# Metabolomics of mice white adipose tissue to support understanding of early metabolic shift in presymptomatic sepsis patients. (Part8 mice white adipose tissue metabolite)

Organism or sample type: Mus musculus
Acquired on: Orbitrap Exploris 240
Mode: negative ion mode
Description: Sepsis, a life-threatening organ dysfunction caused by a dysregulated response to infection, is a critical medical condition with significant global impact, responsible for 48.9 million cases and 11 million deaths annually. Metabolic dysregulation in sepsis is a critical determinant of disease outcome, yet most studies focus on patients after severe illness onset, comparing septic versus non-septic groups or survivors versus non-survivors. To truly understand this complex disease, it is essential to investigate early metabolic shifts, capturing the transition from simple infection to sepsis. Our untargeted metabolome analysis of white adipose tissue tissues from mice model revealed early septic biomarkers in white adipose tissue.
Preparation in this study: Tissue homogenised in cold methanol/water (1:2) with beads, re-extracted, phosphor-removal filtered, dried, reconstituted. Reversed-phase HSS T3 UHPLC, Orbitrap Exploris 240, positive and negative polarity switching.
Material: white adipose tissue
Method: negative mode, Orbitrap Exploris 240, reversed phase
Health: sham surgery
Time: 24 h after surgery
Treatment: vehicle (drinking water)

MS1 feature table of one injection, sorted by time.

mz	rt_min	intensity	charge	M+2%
679.705	10.09	3.1e4	-	-
212.911	10.10	9.0e4	-	-
241.914	10.10	7.1e4	-	-
365.885	10.10	4.0e4	-	-
83.931	10.10	3.6e4	-	-
171.947	10.10	3.5e4	-	-
385.163	10.10	2.8e4	-	-
142.929	10.10	2.7e4	-	-
394.817	10.10	2.6e4	-	-
285.853	10.11	4.3e4	-	-
124.891	10.11	3.9e4	-	-
174.951	10.11	3.6e4	-	-
114.949	10.11	3.4e4	-	-
146.884	10.11	3.2e4	-	-
215.862	10.11	3.0e4	-	-
202.929	10.11	2.8e4	-	-
284.878	10.11	2.7e4	-	-
187.873	10.11	2.6e4	-	-
164.895	10.12	4.0e4	-	-
367.877	10.12	3.2e4	-	-
320.833	10.12	3.0e4	-	-
159.008	10.12	2.7e4	-	-
102.934	10.13	7.8e4	-	-
166.994	10.13	4.4e4	-	-
290.890	10.13	4.0e4	-	-
159.947	10.13	3.9e4	-	-
159.887	10.13	3.9e4	-	-
186.888	10.13	3.5e4	-	-
324.908	10.13	3.3e4	-	-
236.920	10.13	2.9e4	-	-
339.213	10.13	2.8e4	-	-
556.720	10.14	4.2e4	-	-
403.849	10.14	3.0e4	-	-
414.851	10.14	2.9e4	-	-
276.896	10.14	2.8e4	-	-
288.936	10.15	4.3e4	-	-
678.796	10.15	4.1e4	-	-
221.843	10.15	3.3e4	-	-
550.800	10.15	3.3e4	-	-
214.880	10.17	3.3e4	-	-
319.890	10.17	3.0e4	-	-
271.874	10.18	3.5e4	-	-
136.892	10.18	3.1e4	-	-
538.826	10.19	3.7e4	-	-
330.899	10.19	3.2e4	-	-
422.230	10.19	3.0e4	-	-
744.783	10.19	2.9e4	-	-
347.841	10.19	2.8e4	-	-
262.858	10.20	3.6e4	-	-
464.164	10.20	3.3e4	-	-
667.704	10.20	3.2e4	-	-
293.179	10.20	3.1e4	-	-
426.829	10.21	4.5e4	-	-
204.974	10.21	4.1e4	-	-
407.879	10.21	3.7e4	-	-
189.889	10.21	3.3e4	-	-
451.808	10.21	3.2e4	-	-
398.887	10.22	3.0e4	-	-
306.908	10.22	2.7e4	-	-
324.835	10.23	6.3e4	-	-
248.922	10.23	3.8e4	-	-
102.933	10.24	7.9e4	-	-
174.961	10.24	2.7e4	-	-
112.988	10.25	5.2e4	-	-
165.844	10.25	4.2e4	-	-
149.004	10.25	4.1e4	-	-
483.791	10.25	2.8e4	-	-
223.901	10.26	1.0e5	-	-
860.677	10.26	3.4e4	-	-
553.877	10.26	2.9e4	-	-
173.876	10.26	2.9e4	-	-
83.931	10.28	6.4e4	-	-
219.845	10.28	6.4e4	-	-
201.867	10.28	5.1e4	-	-
328.890	10.28	3.1e4	-	-
343.893	10.28	3.0e4	-	-
341.195	10.28	2.7e4	-	-
346.864	10.29	4.9e4	-	-
384.874	10.29	4.1e4	-	-
539.826	10.29	3.6e4	-	-
251.915	10.29	3.2e4	-	-
402.851	10.29	3.2e4	-	-
535.807	10.29	2.9e4	-	-
180.919	10.29	2.8e4	-	-
219.951	10.30	1.1e5	-	-
276.874	10.30	5.9e4	-	-
224.909	10.30	5.5e4	-	-
308.864	10.30	4.6e4	-	-
355.849	10.30	3.6e4	-	-
550.800	10.30	3.3e4	-	-
418.846	10.30	3.0e4	-	-
299.259	10.31	3.7e4	-	-
790.695	10.31	3.3e4	-	-
602.765	10.31	2.9e4	-	-
117.000	10.32	3.6e4	-	-
538.826	10.32	3.6e4	-	-
314.848	10.32	3.1e4	-	-
582.881	10.33	3.7e4	-	-
414.851	10.33	3.3e4	-	-
538.801	10.33	3.2e4	-	-
630.764	10.33	3.0e4	-	-
347.841	10.33	2.7e4	-	-
223.901	10.34	1.1e5	-	-
102.934	10.34	9.0e4	-	-
488.807	10.34	2.8e4	-	-
324.846	10.34	2.6e4	-	-
219.951	10.35	1.0e5	-	-
216.870	10.35	4.8e4	-	-
209.919	10.35	4.6e4	-	-
276.896	10.35	3.4e4	-	-
100.953	10.35	3.4e4	-	-
178.904	10.35	3.3e4	-	-
350.857	10.35	3.3e4	-	-
284.878	10.35	3.2e4	-	-
105.017	10.35	2.8e4	-	-
372.900	10.36	2.7e4	-	-
611.718	10.37	4.1e4	-	-
463.890	10.37	3.5e4	-	-
451.808	10.37	3.2e4	-	-
173.876	10.37	3.0e4	-	-
256.867	10.39	3.7e4	-	-
214.880	10.39	3.4e4	-	-
263.866	10.40	4.5e4	-	-
390.872	10.40	4.3e4	-	-
164.895	10.40	3.8e4	-	-
292.883	10.40	2.7e4	-	-
207.931	10.41	6.5e4	-	-
778.711	10.41	3.6e4	-	-
285.853	10.41	3.3e4	-	-
202.929	10.41	3.1e4	-	-
320.834	10.41	3.0e4	-	-
189.889	10.41	2.9e4	-	-
181.907	10.41	2.8e4	-	-
223.951	10.42	4.2e4	-	-
146.884	10.42	3.8e4	-	-
246.908	10.42	3.7e4	-	-
324.908	10.42	3.5e4	-	-
319.890	10.42	3.4e4	-	-
147.935	10.42	2.9e4	-	-
147.939	10.43	3.9e4	-	-
367.877	10.43	3.3e4	-	-
261.900	10.43	3.1e4	-	-
403.849	10.43	3.0e4	-	-
221.842	10.43	3.0e4	-	-
756.740	10.43	2.9e4	-	-
162.933	10.43	2.8e4	-	-
522.776	10.44	3.5e4	-	-
256.921	10.44	3.5e4	-	-
130.984	10.44	3.0e4	-	-
192.890	10.45	4.6e4	-	-
89.941	10.45	4.0e4	-	-
171.947	10.45	3.8e4	-	-
174.952	10.45	3.2e4	-	-
238.858	10.46	4.0e4	-	-
617.767	10.46	3.6e4	-	-
208.977	10.46	3.0e4	-	-
482.811	10.46	2.9e4	-	-
349.903	10.47	5.1e4	-	-
251.938	10.47	4.1e4	-	-
186.114	10.47	2.7e4	-	-
236.920	10.47	2.6e4	-	-
673.743	10.48	4.4e4	-	-
357.922	10.49	4.9e4	-	-
544.819	10.49	4.5e4	-	-
402.851	10.49	3.5e4	-	-
260.902	10.49	3.3e4	-	-
464.163	10.49	3.3e4	-	-
602.765	10.49	3.1e4	-	-
314.848	10.49	3.0e4	-	-
616.767	10.49	3.0e4	-	-
312.837	10.49	2.8e4	-	-
209.929	10.49	2.7e4	-	-
157.863	10.49	2.7e4	-	-
309.857	10.51	4.4e4	-	-
538.826	10.51	3.1e4	-	-
384.874	10.51	2.8e4	-	-
337.875	10.51	2.6e4	-	-
271.874	10.52	4.5e4	-	-
573.789	10.52	4.5e4	-	-
165.894	10.52	3.9e4	-	-
251.914	10.52	3.8e4	-	-
284.878	10.52	3.7e4	-	-
218.868	10.52	3.6e4	-	-
285.853	10.52	3.5e4	-	-
187.098	10.52	3.0e4	-	-
219.951	10.53	1.1e5	-	-
102.934	10.53	7.7e4	-	-
348.839	10.53	3.8e4	-	-
256.868	10.53	3.7e4	-	-
204.974	10.53	3.1e4	-	-
462.878	10.54	8.3e4	-	-
398.887	10.54	3.7e4	-	-
173.876	10.55	3.5e4	-	-
778.711	10.55	3.1e4	-	-
518.831	10.56	4.0e4	-	-
488.808	10.56	3.0e4	-	-
321.872	10.56	2.7e4	-	-
262.858	10.57	3.1e4	-	-
119.033	10.57	3.0e4	-	-
246.908	10.57	2.8e4	-	-
320.834	10.58	3.6e4	-	-
404.954	10.58	3.3e4	-	-
214.880	10.58	3.0e4	-	-
388.890	10.58	2.9e4	-	-
369.877	10.58	2.8e4	-	-
494.815	10.58	2.6e4	-	-
174.926	10.59	4.8e4	-	-
474.192	10.59	4.4e4	-	-
204.897	10.59	2.9e4	-	-
219.951	10.60	9.0e4	-	-
312.837	10.60	4.9e4	-	-
158.939	10.60	4.6e4	-	-
228.897	10.60	3.6e4	-	-
550.799	10.60	3.0e4	-	-
158.893	10.62	3.9e4	-	-
790.695	10.62	3.6e4	-	-
766.695	10.62	3.5e4	-	-
344.864	10.62	3.4e4	-	-
756.741	10.62	3.4e4	-	-
343.893	10.62	3.3e4	-	-
451.808	10.62	3.2e4	-	-
657.717	10.62	3.1e4	-	-
324.846	10.62	2.9e4	-	-
223.901	10.63	1.2e5	-	-
557.871	10.63	4.0e4	-	-
418.846	10.63	3.7e4	-	-
748.724	10.63	3.4e4	-	-
463.889	10.63	3.3e4	-	-
89.941	10.63	3.0e4	-	-
482.811	10.63	2.9e4	-	-
102.934	10.64	6.8e4	-	-
544.818	10.64	4.5e4	-	-
403.849	10.64	3.6e4	-	-
517.779	10.64	3.0e4	-	-
100.953	10.64	2.9e4	-	-
219.951	10.65	1.1e5	-	-
426.103	10.65	6.4e4	-	-
261.881	10.65	4.0e4	-	-
101.981	10.65	4.0e4	-	-
189.889	10.65	3.8e4	-	-
186.888	10.65	3.5e4	-	-
123.911	10.65	3.3e4	-	-
556.720	10.65	3.2e4	-	-
436.132	10.66	7.5e4	-	-
294.880	10.66	4.2e4	-	-
428.100	10.66	4.0e4	-	-
617.767	10.66	3.2e4	-	-
350.858	10.66	2.9e4	-	-
251.914	10.67	3.2e4	-	-
128.871	10.67	2.9e4	-	-
237.959	10.68	2.9e4	-	-
393.894	10.69	5.2e4	-	-
155.897	10.69	4.7e4	-	-
263.866	10.69	3.6e4	-	-
481.793	10.69	3.3e4	-	-
468.817	10.70	4.0e4	-	-
398.887	10.70	3.2e4	-	-
290.890	10.70	3.0e4	-	-
147.942	10.70	3.0e4	-	-
594.838	10.71	3.5e4	-	-
343.893	10.71	3.2e4	-	-
355.849	10.71	2.9e4	-	-
325.907	10.73	4.0e4	-	-
557.871	10.73	3.5e4	-	-
513.311	10.74	1.3e5	-	-
102.934	10.74	8.9e4	-	-
199.887	10.74	5.0e4	-	-
793.690	10.74	4.7e4	-	-
264.889	10.74	4.1e4	-	-
132.923	10.74	4.1e4	-	-
530.792	10.74	3.5e4	-	-
414.851	10.75	3.5e4	-	-
324.846	10.75	3.3e4	-	-
248.922	10.75	3.3e4	-	-
624.755	10.76	4.9e4	-	-
233.890	10.76	4.3e4	-	-
538.801	10.76	3.0e4	-	-
146.942	10.76	2.7e4	-	-
223.901	10.77	1.1e5	-	-
200.859	10.77	9.7e4	-	-
142.929	10.77	4.6e4	-	-
114.949	10.77	4.3e4	-	-
201.867	10.77	3.9e4	-	-
130.940	10.77	2.9e4	-	-
117.000	10.78	3.7e4	-	-
598.779	10.78	3.3e4	-	-
306.859	10.78	3.2e4	-	-
611.718	10.78	3.0e4	-	-
679.706	10.78	2.7e4	-	-
486.786	10.79	5.3e4	-	-
186.934	10.79	3.8e4	-	-
136.906	10.79	3.5e4	-	-
314.848	10.79	3.3e4	-	-
299.825	10.79	3.3e4	-	-
418.845	10.79	3.2e4	-	-
333.864	10.79	3.1e4	-	-
667.704	10.79	2.8e4	-	-
174.961	10.79	2.7e4	-	-
690.749	10.80	4.4e4	-	-
778.711	10.80	3.5e4	-	-
208.977	10.80	3.4e4	-	-
321.210	10.81	8.6e4	-	-
147.935	10.81	3.5e4	-	-
166.994	10.81	3.2e4	-	-
130.984	10.82	4.2e4	-	-
380.922	10.82	4.1e4	-	-
187.097	10.82	2.6e4	-	-
673.742	10.83	5.0e4	-	-
260.902	10.83	4.1e4	-	-
89.941	10.83	4.1e4	-	-
231.871	10.83	4.0e4	-	-
204.974	10.83	3.3e4	-	-
214.880	10.83	3.0e4	-	-
535.807	10.83	2.9e4	-	-
437.813	10.83	2.7e4	-	-
557.337	10.85	6.8e4	-	-
452.923	10.85	3.9e4	-	-
582.881	10.85	3.0e4	-	-
159.008	10.85	3.0e4	-	-
519.778	10.86	4.3e4	-	-
617.767	10.86	3.6e4	-	-
228.897	10.86	3.3e4	-	-
426.104	10.86	2.9e4	-	-
237.959	10.86	2.9e4	-	-
292.883	10.86	2.8e4	-	-
164.895	10.87	3.6e4	-	-
182.902	10.87	3.4e4	-	-
176.949	10.87	3.4e4	-	-
464.164	10.87	3.3e4	-	-
244.884	10.87	3.1e4	-	-
174.952	10.88	3.8e4	-	-
538.801	10.88	3.6e4	-	-
330.827	10.88	3.6e4	-	-
256.921	10.88	3.3e4	-	-
394.818	10.88	3.3e4	-	-
204.897	10.88	3.2e4	-	-
320.834	10.88	3.1e4	-	-
262.858	10.88	3.1e4	-	-
214.926	10.88	3.0e4	-	-
221.843	10.89	3.3e4	-	-
388.890	10.89	2.6e4	-	-
219.951	10.90	1.1e5	-	-
517.779	10.90	3.2e4	-	-
678.797	10.90	3.2e4	-	-
466.797	10.90	2.8e4	-	-
102.934	10.91	8.0e4	-	-
288.936	10.91	5.1e4	-	-
557.871	10.92	3.3e4	-	-
236.920	10.92	3.2e4	-	-
367.877	10.92	2.9e4	-	-
293.179	10.92	2.7e4	-	-
321.872	10.93	3.7e4	-	-
337.875	10.93	3.4e4	-	-
365.884	10.93	3.4e4	-	-
744.785	10.93	3.2e4	-	-
446.833	10.93	3.1e4	-	-
178.949	10.93	2.8e4	-	-
308.864	10.94	4.2e4	-	-
474.781	10.94	4.2e4	-	-
189.940	10.94	3.5e4	-	-
285.853	10.94	3.3e4	-	-
335.881	10.94	3.3e4	-	-
538.826	10.94	3.2e4	-	-
170.833	10.94	2.9e4	-	-
227.887	10.94	2.6e4	-	-
601.363	10.95	5.2e4	-	-
128.871	10.95	2.9e4	-	-
102.957	10.95	2.8e4	-	-
199.894	10.95	2.7e4	-	-
126.905	10.97	3.2e4	-	-
328.891	10.97	3.1e4	-	-
530.792	10.97	2.7e4	-	-
756.740	10.98	4.0e4	-	-
519.778	10.98	3.8e4	-	-
178.961	10.98	3.5e4	-	-
550.799	10.98	3.4e4	-	-
209.929	10.98	3.0e4	-	-
214.926	10.98	2.9e4	-	-
630.764	10.98	2.9e4	-	-
130.984	10.98	2.7e4	-	-
355.849	10.99	3.7e4	-	-
219.951	11.00	9.6e4	-	-
342.854	11.00	4.6e4	-	-
414.851	11.00	4.0e4	-	-
238.858	11.00	3.8e4	-	-
216.870	11.00	3.6e4	-	-
594.838	11.00	2.6e4	-	-
102.933	11.01	8.1e4	-	-
411.881	11.02	5.7e4	-	-
384.874	11.02	4.7e4	-	-
83.931	11.02	3.9e4	-	-
271.874	11.02	3.8e4	-	-
790.695	11.02	3.5e4	-	-
260.902	11.02	3.1e4	-	-
181.907	11.02	2.9e4	-	-
305.910	11.03	3.2e4	-	-
173.876	11.03	3.1e4	-	-
402.851	11.03	3.0e4	-	-
324.908	11.03	2.7e4	-	-
722.793	11.03	2.6e4	-	-
